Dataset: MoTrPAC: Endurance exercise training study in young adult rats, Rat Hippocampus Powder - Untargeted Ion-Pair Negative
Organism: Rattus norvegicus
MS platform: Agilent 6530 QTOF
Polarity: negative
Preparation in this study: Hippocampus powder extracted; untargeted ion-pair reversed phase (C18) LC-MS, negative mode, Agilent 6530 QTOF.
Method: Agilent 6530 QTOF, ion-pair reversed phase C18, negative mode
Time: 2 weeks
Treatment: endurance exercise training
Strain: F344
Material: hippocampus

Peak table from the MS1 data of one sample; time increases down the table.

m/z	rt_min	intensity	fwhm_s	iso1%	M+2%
1004.020	14.41	1.8e3	19	-	-
1072.017	14.41	1.8e3	26	-	-
1085.007	14.41	1.7e3	17	-	-
1044.024	14.41	1.6e3	37	-	-
1081.010	14.41	1.6e3	27	-	-
1109.017	14.41	1.5e3	16	-	-
973.004	14.41	1.4e3	10	-	-
750.387	14.41	1.4e3	6	-	-
407.255	14.41	1.4e3	14	-	-
954.017	14.41	1.4e3	5	-	-
992.016	14.41	1.3e3	11	-	-
960.017	14.41	1.3e3	10	-	-
936.027	14.41	1.2e3	23	-	-
959.005	14.41	1.2e3	17	-	-
962.020	14.41	1.1e3	15	-	-
788.237	14.41	9.9e2	5	-	-
1146.904	14.43	2.6e3	12	-	-
1082.020	14.43	2.2e3	22	-	-
1106.022	14.43	2.2e3	34	-	-
1080.024	14.43	2.0e3	15	-	-
994.012	14.43	1.9e3	24	-	-
1186.040	14.43	1.8e3	18	-	-
1111.007	14.43	1.7e3	15	-	-
966.010	14.43	1.6e3	14	-	-
996.014	14.43	1.6e3	22	-	-
1180.041	14.43	1.6e3	8	-	-
1045.009	14.43	1.5e3	20	-	-
1085.031	14.43	1.4e3	10	-	-
551.309	14.43	1.4e3	14	-	-
935.004	14.43	1.2e3	14	-	-
924.994	14.43	1.2e3	11	-	-
898.008	14.43	1.1e3	13	-	-
464.125	14.43	1.1e3	6	-	-
946.001	14.43	1.1e3	25	-	-
924.008	14.43	1.1e3	20	-	-
379.147	14.45	2.5e3	11	-	-
1128.025	14.45	2.2e3	32	-	-
1160.031	14.45	2.0e3	24	-	-
957.181	14.45	1.9e3	5	-	-
1054.022	14.45	1.8e3	17	-	-
